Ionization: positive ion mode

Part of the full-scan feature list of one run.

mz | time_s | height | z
193.126 | 234 | 3.2e2 | 1
404.155 | 238 | 4.9e2 | 1
225.076 | 238 | 4.2e2 | 1
440.040 | 238 | 2.4e2 | -
611.160 | 238 | 1.3e2 | -
441.048 | 239 | 1.7e2 | -
207.139 | 240 | 1.7e2 | -
1343.370 | 250 | 5.2e2 | 1
595.168 | 255 | 1.3e3 | 1
433.115 | 256 | 1.9e2 | -
340.162 | 257 | 1.9e2 | -
236.185 | 261 | 2.4e2 | -
575.180 | 262 | 1.9e2 | 1
160.077 | 268 | 2.9e2 | 1
237.071 | 268 | 2.3e2 | 1
399.123 | 268 | 2.2e2 | -
799.345 | 268 | 1.2e2 | 1
207.138 | 273 | 1.3e2 | -
579.174 | 276 | 7.3e2 | 1
433.114 | 276 | 4.2e2 | 1
158.004 | 289 | 1.2e2 | -
512.206 | 293 | 1.5e2 | -
207.052 | 293 | 1.6e3 | -
1075.178 | 293 | 9.0e2 | 1
735.092 | 293 | 6.4e2 | 1
1045.215 | 293 | 4.2e2 | 1
703.153 | 293 | 2.4e2 | 1
681.169 | 293 | 1.8e2 | 1
719.108 | 293 | 1.2e2 | -
340.078 | 294 | 7.6e2 | -
208.074 | 294 | 5.8e2 | 1
1415.264 | 294 | 5.2e2 | 1
698.197 | 294 | 4.6e2 | 1
341.087 | 294 | 4.0e2 | 1
323.077 | 294 | 3.9e2 | -
207.415 | 294 | 3.6e2 | -
1074.177 | 294 | 3.0e2 | -
175.040 | 294 | 2.9e2 | 1
207.482 | 294 | 2.6e2 | -
1046.215 | 294 | 2.2e2 | 1
225.078 | 294 | 2.2e2 | 1
325.058 | 294 | 2.2e2 | -
633.114 | 294 | 1.4e2 | -
1385.307 | 294 | 1.4e2 | 1
647.129 | 294 | 1.7e3 | 1
705.129 | 294 | 2.7e2 | 1
679.153 | 294 | 1.9e2 | 1
392.045 | 294 | 1.7e2 | -
517.137 | 294 | 1.6e2 | 1
383.108 | 294 | 1.2e2 | -
239.092 | 295 | 1.4e2 | 1
350.010 | 295 | 1.3e2 | -
436.182 | 296 | 2.1e2 | 1
435.027 | 298 | 3.3e2 | -
365.047 | 298 | 1.3e2 | -
207.057 | 298 | 1.3e3 | -
735.091 | 298 | 6.5e2 | -
734.085 | 298 | 3.2e2 | -
705.133 | 298 | 3.0e2 | -
363.070 | 298 | 1.4e2 | 1
358.114 | 299 | 6.1e2 | 1
395.008 | 299 | 2.7e2 | 1
436.031 | 299 | 1.9e2 | -
737.102 | 299 | 1.6e2 | 1
575.179 | 325 | 1.1e3 | 1
592.184 | 325 | 1.4e2 | 1
1202.410 | 325 | 1.2e2 | 1
369.120 | 344 | 1.5e2 | -
236.115 | 355 | 4.2e2 | 1
398.169 | 355 | 2.6e2 | -
451.082 | 355 | 1.9e2 | 1
532.048 | 355 | 1.2e2 | -
543.217 | 380 | 1.4e2 | -
543.211 | 381 | 1.5e2 | -
130.968 | 450 | 1.2e2 | 1
158.963 | 477 | 2.7e2 | -
158.004 | 485 | 1.2e2 | -
387.179 | 535 | 1.1e3 | 1
105.071 | 535 | 1.4e2 | 1
418.223 | 535 | 2.5e2 | -
404.207 | 536 | 1.9e2 | 1
484.387 | 731 | 1.5e2 | -
528.414 | 735 | 1.4e2 | -
440.360 | 737 | 1.3e2 | 1
149.024 | 765 | 1.7e2 | -
702.540 | 838 | 1.2e2 | -
570.464 | 842 | 1.2e2 | -
658.515 | 842 | 1.3e2 | -
614.488 | 845 | 1.3e2 | 1
570.463 | 849 | 1.3e2 | -
526.435 | 851 | 1.3e2 | -
661.232 | 854 | 1.2e2 | 1
570.456 | 854 | 1.2e2 | -
270.280 | 894 | 1.9e2 | 1
282.279 | 898 | 2.7e2 | 1
484.395 | 906 | 1.2e2 | -
141.985 | 907 | 1.4e2 | -
440.365 | 908 | 1.2e2 | -
528.423 | 909 | 1.2e2 | -
243.885 | 910 | 1.2e2 | -
141.978 | 912 | 2.0e2 | -
454.394 | 914 | 1.3e2 | -
614.506 | 915 | 1.2e2 | -
111.017 | 916 | 9.0e2 | -
139.989 | 916 | 3.1e2 | -
112.016 | 916 | 5.3e2 | -
223.990 | 916 | 1.2e2 | 1
113.017 | 916 | 1.2e2 | -
100.509 | 917 | 2.9e2 | -
141.985 | 917 | 1.6e2 | -
570.469 | 917 | 1.2e2 | -
140.997 | 917 | 1.3e2 | -
536.514 | 918 | 1.2e2 | -
111.523 | 919 | 1.8e2 | -
143.962 | 919 | 1.7e2 | -
182.966 | 919 | 1.6e2 | -
496.481 | 920 | 1.4e2 | 1
528.418 | 920 | 1.4e2 | -
112.519 | 920 | 1.2e2 | -
184.987 | 921 | 2.7e2 | 1
440.366 | 924 | 1.3e2 | -
614.496 | 924 | 1.3e2 | -
508.488 | 926 | 1.5e2 | -
550.534 | 926 | 1.3e2 | -
466.427 | 926 | 1.3e2 | -
520.490 | 927 | 1.2e2 | -
520.485 | 932 | 1.7e2 | 1
534.503 | 932 | 1.4e2 | -
506.469 | 932 | 1.3e2 | -
141.985 | 933 | 1.4e2 | -
562.533 | 934 | 1.3e2 | -
532.487 | 935 | 1.2e2 | -
454.393 | 936 | 1.3e2 | -
538.534 | 938 | 1.4e2 | -
614.495 | 938 | 1.4e2 | -
506.475 | 940 | 1.2e2 | -
338.343 | 941 | 1.4e2 | 1
560.517 | 943 | 1.2e2 | -
658.516 | 943 | 1.2e2 | -
510.499 | 944 | 1.6e2 | -
494.471 | 944 | 1.3e2 | -
604.578 | 947 | 1.2e2 | -
536.518 | 947 | 1.9e2 | -
578.566 | 947 | 1.4e2 | -
574.531 | 948 | 1.3e2 | 1
522.503 | 948 | 1.7e2 | -
540.551 | 948 | 1.2e2 | -
550.533 | 949 | 1.8e2 | -
588.544 | 949 | 1.2e2 | -
524.515 | 950 | 1.6e2 | -
658.521 | 950 | 1.5e2 | -
586.501 | 950 | 1.3e2 | -
560.515 | 950 | 1.2e2 | -
395.222 | 951 | 1.6e2 | 1
546.497 | 951 | 1.3e2 | -
494.465 | 951 | 1.2e2 | -
594.596 | 951 | 1.2e2 | -
602.559 | 952 | 1.2e2 | -
548.517 | 952 | 1.6e2 | -
576.550 | 952 | 1.5e2 | -
406.931 | 952 | 1.2e2 | -
540.547 | 952 | 1.2e2 | -
408.928 | 953 | 1.6e2 | -
396.337 | 953 | 1.2e2 | -
522.498 | 953 | 1.6e2 | -
410.354 | 953 | 1.2e2 | -
606.597 | 953 | 1.2e2 | -
590.561 | 954 | 1.3e2 | -
600.514 | 954 | 1.3e2 | -
566.560 | 954 | 1.7e2 | -
468.418 | 954 | 1.5e2 | -
548.519 | 955 | 1.5e2 | -
574.529 | 955 | 1.4e2 | -
551.530 | 957 | 1.2e2 | -
658.520 | 958 | 1.4e2 | -
608.609 | 958 | 1.2e2 | -
588.545 | 958 | 1.2e2 | -
614.507 | 959 | 1.8e2 | -
482.434 | 959 | 1.8e2 | -
562.533 | 960 | 1.9e2 | 1
548.515 | 960 | 1.6e2 | -
498.402 | 960 | 1.3e2 | -
438.387 | 961 | 1.3e2 | -
468.411 | 962 | 1.6e2 | -
572.447 | 962 | 1.3e2 | -
284.296 | 963 | 2.1e2 | 1
564.548 | 963 | 1.9e2 | -
590.564 | 963 | 1.5e2 | -
592.585 | 963 | 1.4e2 | -
604.574 | 963 | 1.3e2 | -
508.483 | 963 | 1.3e2 | -
600.516 | 963 | 1.4e2 | -
310.310 | 964 | 6.5e2 | 1
524.514 | 964 | 1.5e2 | -
606.590 | 964 | 1.3e2 | -
531.412 | 964 | 2.5e2 | -
554.562 | 964 | 1.2e2 | -
538.531 | 965 | 1.8e2 | -
580.579 | 965 | 1.5e2 | -
556.459 | 965 | 1.3e2 | -
546.495 | 965 | 1.2e2 | -
482.426 | 965 | 1.8e2 | -
526.434 | 965 | 1.6e2 | -
592.578 | 965 | 1.6e2 | -
520.489 | 965 | 1.3e2 | -
454.387 | 966 | 1.4e2 | -
614.503 | 967 | 2.0e2 | -
552.547 | 967 | 1.8e2 | -
572.464 | 968 | 1.7e2 | -
528.420 | 968 | 2.0e2 | -
576.544 | 968 | 1.7e2 | -
529.428 | 968 | 1.3e2 | -
534.495 | 969 | 1.3e2 | -
536.514 | 970 | 1.6e2 | -
566.558 | 970 | 1.6e2 | -
590.563 | 970 | 1.5e2 | -
602.563 | 970 | 1.2e2 | -
531.430 | 971 | 1.5e2 | -
574.531 | 971 | 1.2e2 | -
454.380 | 972 | 1.6e2 | -
594.592 | 972 | 1.4e2 | -
620.605 | 972 | 1.2e2 | -
482.410 | 973 | 1.6e2 | -
571.478 | 973 | 1.2e2 | -
336.324 | 974 | 2.1e2 | -
552.547 | 974 | 1.6e2 | -
550.529 | 974 | 1.5e2 | -
580.572 | 974 | 1.5e2 | -
548.518 | 974 | 1.3e2 | -
578.561 | 975 | 1.6e2 | -
658.521 | 975 | 1.5e2 | -
542.440 | 975 | 1.2e2 | -
572.456 | 975 | 1.7e2 | -
534.496 | 975 | 1.3e2 | -
526.438 | 976 | 1.5e2 | -
604.581 | 976 | 1.4e2 | -
573.478 | 976 | 1.2e2 | -
606.597 | 976 | 1.3e2 | 1
552.544 | 977 | 1.7e2 | -
702.556 | 977 | 1.2e2 | -
628.195 | 978 | 1.9e2 | 1
566.563 | 978 | 1.7e2 | -
629.197 | 978 | 1.3e2 | -
628.204 | 979 | 1.6e2 | -
454.384 | 979 | 1.6e2 | -
697.444 | 980 | 1.4e2 | 1
357.262 | 980 | 1.2e2 | -
578.561 | 981 | 1.5e2 | -
594.596 | 981 | 1.4e2 | -
615.511 | 981 | 1.3e2 | -
573.467 | 982 | 1.3e2 | -
496.462 | 982 | 1.2e2 | -
920.699 | 982 | 1.2e2 | 1
600.504 | 983 | 1.4e2 | -
396.343 | 983 | 1.4e2 | -
548.510 | 983 | 1.3e2 | -
441.363 | 984 | 1.2e2 | -
876.669 | 984 | 1.7e2 | 1
379.307 | 984 | 1.2e2 | -
881.626 | 985 | 1.3e2 | 1
702.558 | 985 | 1.3e2 | -
572.450 | 985 | 1.7e2 | -
524.508 | 985 | 1.2e2 | -
438.387 | 986 | 1.4e2 | -
573.452 | 986 | 1.6e2 | -
590.556 | 986 | 1.5e2 | -
832.644 | 987 | 2.4e2 | 1
837.600 | 988 | 1.5e2 | 1
482.419 | 988 | 1.6e2 | -
556.458 | 988 | 1.2e2 | -
788.616 | 989 | 3.1e2 | 1
536.511 | 989 | 1.3e2 | -
570.469 | 989 | 1.8e2 | -
441.367 | 989 | 1.2e2 | -
562.525 | 990 | 1.4e2 | -
606.596 | 990 | 1.3e2 | -
548.511 | 990 | 1.2e2 | -
594.586 | 990 | 1.4e2 | -
604.578 | 990 | 1.3e2 | -
620.607 | 990 | 1.2e2 | -
438.388 | 990 | 1.2e2 | -
744.588 | 991 | 3.8e2 | 1
512.416 | 991 | 1.2e2 | -
410.355 | 991 | 1.7e2 | -
606.591 | 991 | 1.2e2 | -
749.545 | 992 | 1.5e2 | 1
705.523 | 992 | 1.4e2 | 1
424.372 | 992 | 1.4e2 | -
700.564 | 993 | 4.9e2 | 1
447.321 | 993 | 3.3e2 | -
586.493 | 993 | 1.2e2 | -
658.522 | 994 | 1.8e2 | -
538.524 | 994 | 1.2e2 | -
656.539 | 994 | 4.6e2 | 1
661.502 | 995 | 1.2e2 | 1
542.435 | 995 | 1.2e2 | -
735.464 | 995 | 1.2e2 | 1
612.512 | 996 | 4.4e2 | 1
101.070 | 996 | 4.0e2 | -
529.430 | 996 | 1.4e2 | -
468.401 | 996 | 1.3e2 | -
608.604 | 996 | 1.2e2 | -
568.483 | 997 | 4.0e2 | 1
524.467 | 999 | 3.1e2 | -
573.454 | 999 | 1.7e2 | -
572.443 | 999 | 1.4e2 | -
702.554 | 999 | 1.3e2 | -
586.492 | 999 | 1.2e2 | -
524.456 | 999 | 2.9e2 | 1
538.496 | 999 | 1.8e2 | -
580.573 | 999 | 1.3e2 | -
529.420 | 1000 | 2.2e2 | -
572.453 | 1000 | 1.5e2 | -
494.454 | 1000 | 1.4e2 | -
480.430 | 1000 | 1.7e2 | -
441.365 | 1000 | 1.5e2 | -
531.436 | 1000 | 1.4e2 | -
436.387 | 1000 | 1.3e2 | -
481.434 | 1000 | 1.2e2 | -
485.385 | 1001 | 2.1e2 | -
481.441 | 1001 | 1.2e2 | -
413.268 | 1002 | 6.3e2 | 1
803.551 | 1002 | 3.6e2 | -
441.359 | 1002 | 1.6e2 | -
391.281 | 1002 | 1.9e3 | -
392.289 | 1002 | 6.4e2 | -
149.023 | 1002 | 5.4e2 | 1
279.160 | 1002 | 2.7e2 | 1
167.036 | 1002 | 1.9e2 | -
445.327 | 1002 | 1.4e2 | -
576.543 | 1002 | 1.2e2 | -
429.242 | 1002 | 1.2e2 | -
393.304 | 1003 | 2.5e2 | -
564.541 | 1003 | 1.5e2 | -
371.313 | 1004 | 3.1e2 | -
570.466 | 1004 | 1.8e2 | -
566.562 | 1004 | 1.4e2 | -
512.420 | 1004 | 1.3e2 | -
538.519 | 1004 | 1.3e2 | -
587.505 | 1004 | 1.2e2 | -
568.481 | 1004 | 1.2e2 | -
573.472 | 1005 | 1.4e2 | -
656.550 | 1005 | 1.4e2 | -
498.403 | 1005 | 1.4e2 | -
600.505 | 1005 | 1.4e2 | -
562.528 | 1005 | 1.3e2 | -
468.391 | 1006 | 1.5e2 | -
615.512 | 1007 | 1.4e2 | -
610.188 | 1007 | 1.5e3 | 1
524.491 | 1007 | 1.6e2 | -
542.440 | 1007 | 1.2e2 | -
576.540 | 1007 | 1.2e2 | -
589.513 | 1007 | 1.2e2 | -
624.204 | 1008 | 2.7e2 | 1
482.419 | 1008 | 1.6e2 | -
614.184 | 1008 | 1.4e2 | -
522.498 | 1008 | 1.2e2 | -
445.326 | 1008 | 1.4e2 | -
592.573 | 1010 | 1.6e2 | -
482.409 | 1011 | 1.4e2 | -
570.470 | 1011 | 1.8e2 | -
572.448 | 1011 | 1.4e2 | -
614.496 | 1012 | 1.9e2 | -
590.556 | 1012 | 1.3e2 | -
552.539 | 1012 | 1.3e2 | -
580.565 | 1013 | 1.6e2 | -
527.440 | 1013 | 1.2e2 | -
556.449 | 1013 | 1.2e2 | -
612.523 | 1014 | 1.4e2 | -
658.530 | 1015 | 2.0e2 | 1
531.438 | 1015 | 1.3e2 | -
529.427 | 1016 | 1.4e2 | -
571.473 | 1016 | 1.3e2 | -
580.580 | 1017 | 1.3e2 | -
586.498 | 1017 | 1.2e2 | -
618.590 | 1017 | 1.2e2 | -
588.534 | 1017 | 1.2e2 | -
536.167 | 1017 | 1.4e3 | 1
562.520 | 1018 | 1.3e2 | -
604.564 | 1018 | 1.3e2 | -
632.599 | 1018 | 1.3e2 | -
576.549 | 1019 | 1.2e2 | -
622.616 | 1020 | 1.2e2 | -
498.403 | 1020 | 1.2e2 | -
702.220 | 1021 | 2.2e2 | 1
484.385 | 1022 | 2.5e2 | -
608.610 | 1022 | 1.3e2 | -
620.605 | 1023 | 1.5e2 | -
602.551 | 1023 | 1.3e2 | -
636.633 | 1023 | 1.2e2 | -
339.344 | 1023 | 1.0e3 | -
675.679 | 1023 | 4.4e2 | 1
228.195 | 1023 | 1.4e2 | -
563.518 | 1023 | 1.4e2 | -
561.491 | 1023 | 1.4e2 | -
568.578 | 1023 | 1.2e2 | -
480.432 | 1023 | 1.2e2 | -
526.436 | 1024 | 1.9e2 | -
340.356 | 1024 | 1.8e2 | -
586.495 | 1024 | 1.5e2 | -
